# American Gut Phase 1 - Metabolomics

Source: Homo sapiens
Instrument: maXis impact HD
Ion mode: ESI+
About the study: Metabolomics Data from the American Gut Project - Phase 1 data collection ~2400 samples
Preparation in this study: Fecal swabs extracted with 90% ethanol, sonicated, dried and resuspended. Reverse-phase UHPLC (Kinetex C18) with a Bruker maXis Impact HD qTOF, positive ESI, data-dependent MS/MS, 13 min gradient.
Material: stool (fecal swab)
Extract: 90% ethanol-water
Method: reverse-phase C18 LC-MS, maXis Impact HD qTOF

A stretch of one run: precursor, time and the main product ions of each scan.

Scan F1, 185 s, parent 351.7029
Peak m/z	rel_int
89.0595	100.0
90.0611	5.4
91.0636	5.4
133.0857	53.0
134.0897	6.1
135.0892	3.3
140.0303	3.9
144.0771	56.6
166.0897	53.2
167.0946	4.2
175.0909	3.7
177.1097	15.9
188.1034	40.9
210.1176	11.0
221.1400	10.8
222.1432	3.7
232.1270	10.6
239.1448	6.2
254.1425	4.4
261.1348	3.8
266.1671	3.3
283.1758	6.2
287.1492	3.4
331.1757	5.4

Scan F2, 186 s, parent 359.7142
Peak m/z	rel_int
87.0451	10.8
89.0588	100.0
133.0857	67.4
144.0767	27.4
166.0902	57.5
175.0968	10.0
177.1113	23.4
188.1029	41.7
199.1258	5.5
207.0546	5.0
210.1165	18.4
217.1070	5.3
221.1413	6.2
232.1292	7.9
233.0698	13.0
240.1139	4.5
251.0819	10.2
254.1437	4.7
276.1558	7.2
277.0982	11.1
283.1763	4.6
329.1841	4.8
337.1650	13.2
337.6800	7.6
340.7123	4.8
351.2007	36.9
351.7040	13.9
352.2075	8.2

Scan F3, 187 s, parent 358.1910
Peak m/z	rel_int
89.0597	100.0
90.0596	9.9
103.0376	26.3
119.0684	8.6
133.0855	30.1
144.0771	38.4
149.0221	7.9
151.0634	9.6
155.0953	9.1
166.0611	8.4
166.0913	49.0
173.0799	17.5
175.0949	17.0
177.1107	30.3
188.1036	37.4
195.0869	8.6
210.1170	29.8
232.1285	16.0
234.1311	8.4
243.1414	9.1
254.1391	8.6
262.1240	14.5
265.1715	9.9
314.6628	9.6
325.1237	8.9
337.1775	8.4
340.2087	24.6
358.1897	11.1

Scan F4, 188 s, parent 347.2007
Peak m/z	rel_int
87.0428	7.8
89.0584	66.4
90.0639	8.6
102.0676	14.0
103.0405	19.6
103.0719	13.5
111.0733	7.1
124.0814	8.8
133.0854	100.0
146.0916	8.1
147.0448	16.4
151.0620	6.9
154.0684	9.3
155.0993	22.3
177.1127	43.4
178.1178	10.0
199.1292	11.8
221.1297	8.6
224.0786	10.0
264.1339	7.4
272.1723	9.1
288.0740	7.6
301.1577	8.3
309.0158	7.8
328.1702	9.8
330.1701	7.4
340.2092	8.3
340.7136	8.8

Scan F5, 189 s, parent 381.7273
Peak m/z	rel_int
80.0558	7.4
89.0588	100.0
90.0634	9.6
124.0805	8.8
133.0852	95.9
144.0765	38.1
166.0903	81.0
177.1112	55.8
188.1034	52.2
199.1255	7.5
207.0576	6.3
210.1169	45.2
218.0997	5.9
221.1409	24.8
232.1301	36.5
233.0691	14.5
240.1078	5.9
243.1543	6.1
254.1412	15.8
265.1677	9.0
298.1717	11.6
351.1957	6.8
362.2231	7.4
362.7274	14.9
363.2230	7.0
365.1494	8.5
373.2144	81.2
373.7148	11.6

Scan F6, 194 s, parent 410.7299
Peak m/z	rel_int
87.0429	30.4
89.0557	81.8
103.0378	47.8
126.0232	29.6
133.0867	73.1
142.0267	35.6
144.0759	100.0
147.0650	57.4
151.0656	60.0
166.0902	64.4
173.0825	73.1
177.1144	42.6
182.0814	40.9
188.1050	72.2
195.0812	27.8
211.0862	44.3
221.1364	45.2
230.1526	27.8
254.1424	30.4
262.1015	29.6
314.0225	28.7
351.1818	29.6
391.2125	40.0
393.2110	44.3
399.7359	29.6
400.2342	26.1
402.2145	97.4
403.2235	55.7

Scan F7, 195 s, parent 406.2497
Peak m/z	rel_int
80.0539	10.3
87.0432	4.0
89.0594	93.4
102.0683	9.8
113.0604	3.3
117.0900	3.4
124.0810	18.3
131.0699	4.7
133.0855	100.0
146.0942	13.0
155.1001	26.1
164.1059	3.6
175.0942	3.9
177.1114	48.4
178.1129	3.1
186.1172	4.0
199.1259	17.4
221.1394	27.3
239.1513	3.1
243.1534	4.9
283.1811	4.2

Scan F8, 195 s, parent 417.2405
Peak m/z	rel_int
87.0424	6.4
89.0596	100.0
90.0660	3.1
91.0662	3.1
102.0665	7.9
124.0821	8.3
133.0855	71.2
134.0891	10.1
144.0768	38.7
155.0998	8.6
166.0890	21.1
168.1039	4.0
175.0771	3.4
177.1117	44.0
188.1038	28.1
199.1223	3.2
210.1178	14.8
221.1358	15.3
232.1290	10.1
254.1424	5.4
276.1559	3.2
283.1769	6.3
327.1991	3.9
406.2441	4.7
415.2348	3.7
417.2409	8.0

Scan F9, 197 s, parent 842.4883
Peak m/z	rel_int
87.0421	8.1
88.9329	20.0
89.0605	9.9
99.0798	7.8
103.0412	9.0
133.0867	30.4
134.0884	12.8
265.1711	10.4
309.0692	9.3
339.8004	11.0
385.0552	8.1
455.1743	8.4
459.6975	8.1
472.2117	14.3
496.3588	9.9
509.0459	9.0
596.6281	9.0
601.2991	8.7
613.0938	11.0
623.7670	11.3
636.2515	9.0
641.6389	9.3
685.2287	10.7
748.1170	8.1
789.4338	12.5
796.0657	8.4
838.8297	9.6
842.4899	100.0

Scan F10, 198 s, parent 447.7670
Peak m/z	rel_int
89.0588	100.0
90.0634	8.9
102.0648	8.6
124.0802	6.6
133.0858	67.0
134.0902	15.9
144.0778	30.5
166.0898	38.1
175.0913	7.6
177.1123	49.1
178.1236	5.7
188.1041	47.6
189.1063	8.2
210.1166	32.8
221.1375	16.8
232.1299	29.8
243.1529	6.0
254.1443	35.5
276.1536	10.3
287.1932	7.5
298.1678	9.6
303.1589	6.1
361.0866	5.9
428.2607	10.2
437.2744	7.0
439.2591	47.1
439.7534	29.0
440.2466	6.9

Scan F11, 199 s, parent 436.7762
Peak m/z	rel_int
80.0544	5.6
87.0454	8.5
89.0595	93.4
90.0652	11.2
102.0681	10.7
117.0921	5.1
124.0810	5.7
131.0701	14.9
133.0851	100.0
134.0899	7.2
144.0771	21.6
155.1004	8.6
166.0922	16.7
177.1118	33.2
188.1034	22.3
199.1260	33.9
201.1175	4.3
210.1199	10.8
221.1378	50.0
239.1461	4.6
243.1496	12.3
265.1688	5.1
318.0464	4.4
334.1511	4.4
428.2689	7.9
428.7744	8.5
435.1808	5.0
435.2215	16.2

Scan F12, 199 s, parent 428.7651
Peak m/z	rel_int
80.0545	4.4
87.0429	3.8
89.0594	100.0
90.0624	8.8
102.0670	17.0
107.0721	6.6
111.0746	5.7
124.0806	23.3
131.0690	5.2
133.0855	99.7
146.0951	6.5
155.1000	34.6
164.1051	8.0
168.1049	4.0
175.0951	7.3
177.1125	58.0
178.1138	3.8
199.1228	12.2
208.1337	5.2
221.1402	18.9
243.1495	4.3
265.1608	4.5
283.1774	7.0
303.1467	3.8
309.1943	8.3
401.2397	3.8
414.1241	4.7
426.7358	3.6

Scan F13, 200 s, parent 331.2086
Peak m/z	rel_int
100.8904	2.4
124.8916	2.0
134.0725	2.1
150.0168	2.3
151.0930	2.6
151.1229	3.0
152.1044	2.2
171.0107	1.8
181.1047	1.7
183.0385	1.7
203.0588	1.9
210.1290	2.3
227.1047	1.7
227.2020	2.2
230.2369	2.2
240.0913	2.6
255.1114	2.0
264.0995	1.8
268.8896	2.2
282.8814	2.0
301.1122	6.9
313.1531	2.0
321.1230	1.6
324.1680	2.8
329.0806	1.9
329.1472	5.0
329.1881	5.0
331.2099	100.0

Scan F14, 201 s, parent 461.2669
Peak m/z	rel_int
80.0538	4.7
89.0596	100.0
124.0801	6.0
131.0696	3.0
133.0855	85.8
134.0879	3.3
144.0774	28.4
155.0979	15.3
166.0908	33.8
175.0984	3.6
177.1100	30.5
178.1138	7.8
188.1029	26.5
199.1281	19.3
210.1195	9.3
221.1388	16.5
232.1320	8.0
239.1498	3.3
243.1443	6.4
251.0752	3.5
254.1390	6.1
265.1642	6.8
276.1576	3.6
277.1075	3.0
283.1779	5.4
353.2222	5.6
406.2496	3.5
450.2756	3.3

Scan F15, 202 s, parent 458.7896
Peak m/z	rel_int
80.0537	10.7
87.0421	8.7
89.0588	84.0
124.0793	10.5
131.0711	6.4
133.0854	100.0
134.0905	6.7
144.0788	15.2
166.0903	17.7
175.0979	5.2
177.1113	58.3
188.1090	16.5
199.1240	13.9
210.1134	9.4
217.1054	6.0
219.1216	6.0
221.1359	44.4
232.1293	9.9
243.1521	11.7
265.1670	15.6
276.1590	7.5
328.7740	4.8
354.2245	5.9
371.2254	5.1
393.0955	6.1
415.1663	4.8
450.2786	18.5
457.2356	25.8

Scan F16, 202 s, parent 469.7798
Peak m/z	rel_int
89.0595	91.3
103.0400	23.4
133.0857	100.0
144.0750	35.6
166.0925	35.8
175.0909	13.9
177.1127	69.6
178.1125	13.7
188.1037	21.9
195.0913	12.4
210.1175	35.1
221.1346	40.7
230.1540	10.8
243.1482	17.3
254.1435	26.0
261.1315	14.2
265.1636	23.4
271.1388	16.5
298.1721	14.2
305.1369	12.9
349.1738	14.7
417.2408	15.7
450.2991	15.0
458.7915	13.7
459.2805	19.1
461.2653	80.9
461.7727	30.9
462.2108	13.9

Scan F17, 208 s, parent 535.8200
Peak m/z	rel_int
89.0596	100.0
133.0844	62.7
144.0765	30.1
166.0897	43.1
177.1103	65.0
188.1045	51.9
210.1197	20.4
221.1393	33.8
232.1352	55.5
254.1433	40.0
276.1557	15.5
298.1634	12.2
397.2455	9.1
449.8492	10.9
513.7640	9.7
516.3137	33.0
516.8217	10.9
524.8315	36.9
525.3018	14.2
525.3391	13.0
527.3091	93.4
527.8104	89.3
528.3129	49.5
528.8157	9.3
533.3213	13.6
534.2609	9.1

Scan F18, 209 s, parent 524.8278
Peak m/z	rel_int
80.0544	13.7
88.0485	7.1
89.0596	94.1
90.0616	12.2
131.0677	8.1
133.0853	100.0
134.0892	11.7
144.0774	13.5
155.0994	18.5
166.0923	16.1
175.0949	15.1
176.0706	6.2
177.1109	68.1
188.1021	29.2
190.1199	5.6
199.1302	9.7
210.1168	8.3
221.1390	52.0
232.1311	17.2
243.1526	12.2
265.1629	5.6
283.1747	5.7
309.1959	7.0
516.3129	5.8
522.1743	6.5
523.1868	6.0
523.2703	38.5
524.8265	17.3

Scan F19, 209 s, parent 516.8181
Peak m/z	rel_int
80.0546	11.6
87.0428	17.0
89.0593	83.8
90.0625	14.1
97.0634	4.8
102.0668	5.4
117.0917	4.3
124.0809	13.1
131.0692	7.4
133.0858	100.0
134.0901	4.7
146.0936	8.4
155.0978	11.4
164.1067	5.1
168.0865	4.8
168.1075	7.0
175.0955	5.8
177.1121	48.3
178.1148	4.9
199.1258	29.6
221.1353	24.1
243.1509	24.3
265.1677	5.0
309.1907	4.4
397.2516	5.2
485.2830	4.8
501.2976	6.5
503.3127	4.0

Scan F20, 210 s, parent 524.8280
Peak m/z	rel_int
80.0527	12.0
87.0453	23.7
89.0599	84.4
103.0374	53.1
124.0805	19.3
131.0677	9.4
133.0847	100.0
134.0898	8.9
146.0973	11.9
155.0946	11.5
162.0947	8.9
163.0958	8.7
166.0909	14.7
168.1009	7.3
177.1135	58.6
178.1141	20.7
188.1048	20.7
199.1273	15.9
210.1229	12.9
221.1389	35.6
232.1295	10.1
239.1418	8.0
243.1535	15.6
265.1526	8.0
276.1597	10.6
353.2048	9.7
378.1445	7.1
523.2778	35.0

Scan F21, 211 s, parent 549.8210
Peak m/z	rel_int
87.0414	12.9
89.0598	100.0
102.0682	4.0
109.0585	3.6
131.0698	9.0
133.0853	64.0
134.0903	14.7
144.0745	11.2
155.1020	7.4
166.0887	7.4
177.1125	46.1
187.0976	5.3
188.1057	19.3
199.1272	8.8
210.1149	20.1
221.1390	23.1
232.1350	6.1
243.1232	3.9
243.1472	10.1
254.1442	11.8
265.1672	9.7
283.1780	7.5
309.1951	4.4
349.1676	3.6
485.2999	3.7
505.2878	5.9
546.8443	4.1

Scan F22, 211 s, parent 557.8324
Peak m/z	rel_int
87.0428	10.1
89.0593	100.0
133.0857	96.1
134.0894	11.5
144.0782	23.6
155.0964	9.9
166.0885	13.7
177.1135	45.1
188.1035	35.4
210.1188	33.4
219.1225	8.6
221.1380	18.4
232.1304	16.9
254.1442	22.9
265.1637	12.9
276.1562	16.6
538.3274	14.3
546.7911	10.1
546.8455	18.3
547.3453	28.1
547.8510	14.4
549.2310	9.2
549.3198	72.4
549.8254	25.6
550.3237	18.3
555.3514	8.5
555.8559	16.1
557.8306	98.3

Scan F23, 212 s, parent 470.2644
Peak m/z	rel_int
133.0834	3.1
180.1001	7.1
211.1271	4.9
225.1417	3.3
269.1311	6.9
270.1363	3.9
271.1419	15.5
272.1479	5.3
285.1595	28.1
343.1668	15.3
344.1725	100.0
345.1088	3.0
345.1799	66.1
346.1808	5.8
468.2501	70.7
470.2653	96.7

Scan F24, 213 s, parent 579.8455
Peak m/z	rel_int
89.0585	56.6
90.0643	6.9
107.0708	5.6
133.0855	85.4
144.0784	9.4
177.1117	39.8
188.1039	16.5
199.1236	7.9
210.1151	17.5
221.1404	16.4
232.1306	26.0
243.1529	5.8
254.1436	16.6
265.1650	7.4
276.1584	15.3
295.6881	6.4
298.1684	13.4
320.1797	16.3
560.3362	7.3
568.8542	22.4
569.3574	30.9
571.3314	70.3
571.8329	46.7
572.3335	12.0
577.3719	15.5
577.8719	7.9
578.2937	6.6
579.8439	100.0

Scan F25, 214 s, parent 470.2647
Peak m/z	rel_int
126.0928	4.5
166.0873	3.8
167.0864	3.6
180.1022	4.4
195.0878	2.3
211.1227	5.5
225.1393	2.6
226.1403	2.2
257.1330	2.9
271.1432	2.6
272.1496	6.8
273.1504	2.0
285.1620	10.3
286.1619	3.3
301.1591	4.1
303.1638	3.8
316.1328	2.0
330.1208	2.1
343.1605	7.3
344.1768	14.6
345.1796	60.1
346.1469	3.0
346.1826	12.7
347.1828	2.0
348.1887	2.2
452.2510	2.0
468.2478	17.1
470.2647	100.0

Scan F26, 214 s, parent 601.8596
Peak m/z	rel_int
89.0595	54.0
131.0685	6.1
133.0857	67.6
142.9367	6.9
144.0793	14.0
166.0859	14.2
177.1113	47.0
210.1158	15.9
219.1175	7.5
221.1373	16.7
232.1288	29.4
243.1526	8.2
254.1470	17.2
265.1695	15.5
276.1577	16.4
523.2687	7.2
571.3276	9.0
582.3518	7.6
590.8642	19.8
591.3726	15.1
593.3480	61.5
593.8483	33.0
594.3500	9.3
594.8514	9.5
599.3840	15.2
599.8806	16.6
600.2970	9.2
601.8588	100.0

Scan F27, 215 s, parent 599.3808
Peak m/z	rel_int
89.0589	48.9
117.0944	6.0
124.0808	11.5
133.0850	100.0
144.0796	17.9
166.0913	10.7
177.1111	30.8
178.1186	9.9
210.1188	10.8
232.1263	11.5
241.3027	7.1
243.1485	6.7
254.1419	22.1
298.1674	9.3
317.7043	6.0
331.1757	7.9
364.7120	5.9
388.1781	8.0
582.8628	7.5
590.8687	34.5
591.3615	14.0
591.8798	15.5
593.3406	41.2
593.8467	17.7
594.3597	12.5
596.3073	15.7
597.3058	16.4
599.3859	34.4

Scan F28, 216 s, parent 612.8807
Peak m/z	rel_int
87.0424	10.6
89.0596	69.4
90.0637	9.7
117.0897	9.3
131.0722	8.8
133.0858	80.9
144.0770	14.6
166.0915	12.7
177.1108	36.5
188.1021	9.3
210.1184	13.8
221.1381	43.1
232.1307	20.1
243.1523	13.9
254.1432	18.8
265.1641	15.4
276.1606	9.6
343.1680	10.7
344.1762	25.1
359.1667	8.8
360.1693	9.9
467.2354	9.1
468.2490	33.4
469.2605	15.7
593.3306	21.3
609.3320	9.2
611.3327	100.0
612.8844	21.6

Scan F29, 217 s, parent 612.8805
Peak m/z	rel_int
89.0596	64.2
124.0821	11.3
131.0696	11.5
133.0848	71.6
144.0754	9.4
166.0916	14.1
177.1107	55.4
188.1019	20.3
199.1243	16.3
221.1434	18.9
232.1325	12.5
243.1520	11.2
254.1433	12.1
265.1654	18.5
309.1927	9.2
343.1677	17.3
344.1726	28.5
467.2291	8.3
468.2462	68.1
469.2468	10.3
593.3378	34.0
594.3262	13.9
604.3622	9.5
604.8680	9.9
609.3187	9.4
610.3502	8.4
611.3346	100.0
612.8866	31.7

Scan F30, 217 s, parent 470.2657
Peak m/z	rel_int
126.0902	3.3
166.0861	3.5
177.1112	1.2
178.0867	1.5
180.1017	3.0
271.1410	2.9
272.1494	2.0
285.1594	2.9
303.1718	2.1
331.1614	1.4
344.1741	1.8
345.1805	38.2
346.1870	5.3
347.1900	1.2
468.2515	4.0
470.2644	100.0

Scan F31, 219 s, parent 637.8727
Peak m/z	rel_int
89.0593	41.9
102.0690	9.4
133.0850	100.0
134.0859	6.5
144.0782	18.5
166.0865	19.5
177.1118	47.9
178.1158	7.8
188.1028	14.6
199.1296	11.4
208.1398	11.5
210.1168	9.0
221.1369	17.6
232.1289	14.3
243.1429	6.3
254.1415	7.5
276.1548	6.9
283.1761	5.9
353.2169	6.7
479.2119	6.5
510.2275	5.8
567.3333	7.2
626.8888	14.4
634.8419	7.7
634.8909	13.8
635.3926	13.3
635.8978	9.7
637.8769	8.2

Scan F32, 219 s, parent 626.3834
Peak m/z	rel_int
89.0588	8.5
102.0666	3.8
133.0851	15.2
155.0994	4.3
177.1122	5.8
199.1254	3.8
221.1396	4.2
243.9384	3.0
246.9215	3.7
247.9313	3.1
248.9187	3.4
301.1541	3.1
541.0087	8.8
559.0206	3.9
622.0313	5.6
623.0302	100.0
624.0345	22.7

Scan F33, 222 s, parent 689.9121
Peak m/z	rel_int
89.0602	50.6
103.0377	8.5
115.0771	8.7
121.0834	12.4
133.0855	39.8
177.1103	51.0
193.0475	9.3
210.1157	10.8
221.1384	18.3
229.0856	8.3
254.9207	8.3
265.1673	10.4
295.6919	13.5
309.1956	12.2
320.1865	13.7
327.2086	10.4
331.1685	10.4
339.7350	9.5
678.9186	51.8
679.4175	16.2
679.9188	13.9
681.4066	17.0
681.9045	28.8
682.3896	9.5
687.4206	13.1
687.4504	11.4
687.9474	31.7
689.9175	100.0

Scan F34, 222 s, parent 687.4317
Peak m/z	rel_int
89.0592	27.7
122.0624	10.1
133.0855	55.1
139.1104	12.5
144.0771	16.4
155.0955	10.7
177.1109	31.2
188.1032	10.7
199.1252	15.2
210.1185	10.7
219.0819	10.7
309.1896	16.1
340.2224	11.0
375.2456	11.0
419.9742	10.1
480.6671	11.3
582.0186	11.0
599.6117	16.7
643.8132	11.6
667.0106	11.9
678.9128	19.3
679.4160	28.6
681.0218	12.2
681.4030	30.3
681.8928	10.7
684.3530	11.0
685.8741	13.4
687.4354	100.0

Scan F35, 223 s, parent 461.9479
Peak m/z	rel_int
80.0552	39.3
87.0422	8.7
89.0600	71.0
91.0728	7.6
102.0670	34.6
124.0806	52.2
127.1273	7.8
133.0852	100.0
134.0887	10.5
142.0904	6.8
144.0752	6.7
146.0947	27.5
155.0997	57.6
166.0924	12.5
168.1035	6.2
175.0952	14.6
177.1113	67.8
178.1146	8.4
188.1044	7.8
195.0952	7.4
199.1247	26.8
221.1371	17.0
265.1672	11.2
283.1746	5.5
356.0258	5.9
415.2487	6.3
450.7409	7.1
459.2455	8.2

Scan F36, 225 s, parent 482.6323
Peak m/z	rel_int
80.0531	7.1
87.0421	20.5
89.0593	100.0
102.0663	16.1
124.0805	17.1
131.0649	6.7
133.0851	97.9
144.0771	25.5
146.0929	19.4
155.1000	17.2
164.1168	6.9
166.0880	8.2
177.1119	66.3
178.1181	23.2
185.1181	8.2
188.0973	10.5
195.0915	6.8
199.1242	35.8
221.1389	12.3
235.7917	9.2
243.1551	8.7
265.1668	10.0
276.1585	10.7
283.1807	7.3
305.1695	6.7
328.1877	6.2
359.1339	6.7
460.2407	5.8

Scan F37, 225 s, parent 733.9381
Peak m/z	rel_int
87.0460	22.4
89.0595	52.6
124.0825	10.6
131.0717	14.1
133.0848	46.2
144.0754	11.8
168.1109	10.0
177.1093	13.5
188.1006	19.7
264.1206	11.2
265.1675	9.7
386.2346	11.8
434.1645	10.6
436.7751	11.5
455.1220	10.9
525.3472	13.8
595.3566	13.2
655.3330	11.8
683.3870	12.4
722.6912	11.8
723.4479	40.9
725.4165	19.1
725.9079	20.9
726.4175	13.2
731.3798	11.5
731.4525	60.0
731.9862	20.3
733.9412	100.0

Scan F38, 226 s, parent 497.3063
Peak m/z	rel_int
80.0548	14.9
87.0426	13.6
89.0591	72.2
102.0660	28.2
107.0683	8.3
117.0907	7.3
124.0799	47.4
131.0727	6.6
133.0840	100.0
134.0907	10.2
144.0780	18.6
146.0934	26.8
155.0987	31.0
164.1026	7.5
166.0943	21.0
175.0954	7.0
177.1124	57.3
188.1031	21.6
199.1285	29.8
210.1200	9.2
215.1303	28.2
216.1312	6.8
221.1390	20.1
232.1285	22.6
265.1673	14.3
276.1584	7.5
283.1691	6.8
479.2764	14.3

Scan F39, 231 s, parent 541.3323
Peak m/z	rel_int
80.0565	9.5
89.0589	100.0
90.0638	10.8
102.0687	14.9
103.0421	9.1
124.0820	9.1
133.0854	88.8
155.0994	36.5
166.0913	22.9
177.1121	51.0
178.1156	13.0
189.1078	9.1
190.1142	10.4
199.1238	23.5
210.1141	15.8
215.1283	33.9
216.1331	15.6
219.1265	14.3
221.1370	27.6
232.1343	19.0
243.1536	18.8
253.1343	11.7
276.1650	17.3
285.8545	10.6
485.7395	9.1
523.3105	27.4
535.3167	15.1
538.5936	9.5

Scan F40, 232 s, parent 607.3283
Peak m/z	rel_int
89.0566	7.2
124.0760	1.8
133.0841	3.6
136.0750	2.1
146.0935	1.9
166.0916	3.1
180.1016	31.2
210.1189	1.9
221.1181	2.0
255.1083	1.7
287.1416	4.5
291.1707	3.1
303.1717	17.3
306.1647	1.6
315.1320	4.3
317.1504	35.2
318.1571	5.5
319.1606	2.6
347.1449	1.7
359.1806	1.8
437.8704	1.8
468.2509	1.6
482.2246	4.6
602.9075	1.6
604.3279	1.6
604.3779	3.5
605.3969	1.7
607.3288	100.0

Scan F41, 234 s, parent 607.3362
Peak m/z	rel_int
89.0572	6.0
121.0944	4.3
124.0810	9.3
133.0861	8.3
164.0721	5.4
180.1015	59.1
181.1074	5.7
201.1135	6.6
205.0115	5.5
210.1133	4.4
212.0602	5.7
221.1427	4.2
280.1653	6.2
287.1491	4.2
303.1710	32.3
316.1455	4.6
317.1484	16.2
319.1671	8.8
358.1813	7.3
466.2368	4.6
480.2118	5.0
501.2227	4.8
518.1727	4.9
569.5199	4.4
591.2852	4.9
595.6356	4.2
605.3040	6.8
607.3347	100.0

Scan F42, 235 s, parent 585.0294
Peak m/z	rel_int
80.0542	9.8
89.0587	69.0
113.0565	11.1
116.0605	10.3
124.0804	21.6
133.0874	100.0
155.0983	19.0
164.1078	9.0
166.0914	12.4
168.1098	10.3
177.1118	60.9
178.1145	9.2
199.1243	31.4
208.8551	8.3
212.1253	11.1
221.1325	20.5
232.1285	22.4
265.1651	10.3
274.1855	11.5
276.1574	12.8
287.1700	16.7
307.3663	9.0
498.2621	11.5
513.7542	11.5
541.1608	9.0
547.9274	8.5
558.0126	8.8
564.1963	8.8

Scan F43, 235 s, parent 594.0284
Peak m/z	rel_int
89.0584	84.5
102.0674	25.9
103.0367	12.5
124.0813	52.1
131.0688	16.6
133.0856	100.0
134.0888	15.8
144.0791	11.7
146.0945	13.6
155.0969	33.3
168.1071	28.7
177.1118	76.5
178.1122	17.7
190.1223	13.8
199.1266	36.9
221.1394	49.9
243.1493	29.4
265.1650	11.4
275.3449	10.4
276.1530	9.7
344.1732	16.4
345.1859	9.9
371.0800	10.4
471.1747	9.7
590.6690	12.1
591.3140	13.2
591.6609	10.8
592.2964	10.6

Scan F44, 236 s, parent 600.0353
Peak m/z	rel_int
80.0557	25.6
81.0350	11.3
87.0418	15.2
89.0598	68.5
90.0632	12.7
102.0670	18.3
124.0782	24.8
133.0849	100.0
134.0921	16.9
144.0769	18.9
155.0970	23.1
168.1037	10.4
176.0968	12.1
177.1100	45.6
188.1039	27.3
197.1100	14.9
215.1241	14.4
221.1365	22.0
243.1539	27.1
265.1646	18.3
279.8236	13.8
280.0328	11.0
283.1761	11.5
347.1421	11.5
470.2506	10.7
559.9857	13.5
569.3177	14.6
598.3726	16.9

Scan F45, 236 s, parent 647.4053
Peak m/z	rel_int
89.0606	13.5
133.0860	11.8
161.1151	5.7
163.1162	5.4
180.1162	5.9
214.7686	5.7
215.1273	100.0
216.1287	10.1
235.0749	5.6
239.0092	6.1
245.1099	5.4
259.1168	7.3
259.1558	15.3
303.1623	8.3
347.2074	6.7
384.8775	5.4
391.2335	6.9
463.2409	5.6
469.9906	8.6
484.2017	5.6
575.1794	5.9
611.3727	15.5
612.3807	6.9
629.3788	18.6
630.3723	7.1
644.0069	20.1
644.3098	9.3
647.3981	26.6

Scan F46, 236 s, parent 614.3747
Peak m/z	rel_int
89.0606	51.9
102.0659	14.7
121.0868	12.3
124.0803	26.8
133.0863	43.3
144.0794	18.3
146.0974	18.1
154.9412	9.7
168.1054	12.9
177.1103	43.1
178.1180	9.5
180.1015	100.0
181.1056	8.9
188.0987	19.1
191.0924	10.1
195.0881	10.3
210.1152	11.9
221.1402	17.7
276.1511	9.3
287.1436	12.9
301.8397	9.5
303.1639	20.7
304.1726	13.7
315.1328	9.3
331.1854	11.1
486.2625	9.3
611.3455	11.1
614.3745	9.1

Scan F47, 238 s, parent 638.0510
Peak m/z	rel_int
87.0425	17.1
89.0591	38.4
102.0681	12.2
124.0790	40.4
133.0858	100.0
146.0937	27.3
169.1104	9.5
175.0959	12.2
177.1143	27.1
197.7875	8.0
199.1266	8.0
221.1396	38.8
243.1489	8.0
254.1418	16.8
289.1518	8.6
299.7184	8.9
309.7079	8.2
314.8662	9.3
336.2104	8.9
387.2236	10.4
395.2406	8.2
431.2656	10.2
468.2533	10.9
515.1913	8.2
547.3405	10.6
569.3262	10.4
635.0715	8.2
636.3197	11.3

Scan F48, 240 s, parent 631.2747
Peak m/z	rel_int
102.0693	10.9
124.0813	7.6
133.0878	18.9
168.1082	10.5
177.1104	7.8
188.1017	8.4
202.0937	8.8
212.0968	15.4
234.1205	11.6
238.1268	7.4
299.1403	35.4
300.1412	7.4
315.1445	7.8
318.1295	8.8
329.1477	18.3
343.1224	11.2
344.1435	20.8
366.1223	9.9
378.1573	14.5
465.2257	9.1
479.2170	7.4
545.2345	8.0
567.2943	7.6
622.0695	7.8
628.3308	21.9
629.2375	11.4
629.3094	11.4
631.2764	100.0

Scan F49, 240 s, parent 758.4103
Peak m/z	rel_int
197.8990	9.2
215.1287	14.9
259.1509	11.0
273.1578	8.6
279.1619	8.1
280.7128	9.0
304.1750	11.0
390.2159	12.7
418.2058	10.7
434.2069	12.7
436.2227	14.3
448.2033	10.5
450.2347	11.4
508.1530	11.4
508.2449	98.2
509.2456	44.7
510.2513	17.5
511.2641	7.9
561.3130	17.1
576.3301	8.3
632.3138	9.2
634.3367	10.1
635.3365	12.5
697.2375	9.2
735.9927	10.5
755.3418	11.0
756.4055	64.5
758.4155	100.0

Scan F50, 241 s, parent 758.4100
Peak m/z	rel_int
133.0850	6.0
199.1359	6.7
215.1272	23.5
242.1447	6.0
259.1468	6.4
270.1298	6.4
300.1581	6.0
303.1854	12.0
344.1641	6.4
376.2010	11.1
377.2074	5.7
390.2213	6.5
436.2195	11.0
508.2452	53.6
509.2444	33.2
510.2610	12.3
519.7650	5.6
561.3174	11.7
589.1846	5.2
591.2623	5.2
631.1088	4.7
632.3241	9.5
633.3284	7.8
634.3462	10.0
747.7952	5.4
755.3666	7.2
756.4015	53.6
758.4144	100.0

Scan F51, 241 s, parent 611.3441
Peak m/z	rel_int
89.0581	4.6
124.0776	6.2
164.0677	4.9
177.1110	5.2
180.1022	100.0
181.1054	22.1
193.0718	3.2
201.1083	4.5
230.0925	3.6
238.1154	3.2
243.1491	3.8
303.1708	25.6
304.1725	3.6
305.1839	24.3
305.2221	3.4
306.1800	6.8
484.2453	17.7
485.2533	3.5
511.9108	3.4
561.1594	3.4
594.1570	3.0
608.3158	8.0
609.3332	7.0
611.3399	10.9
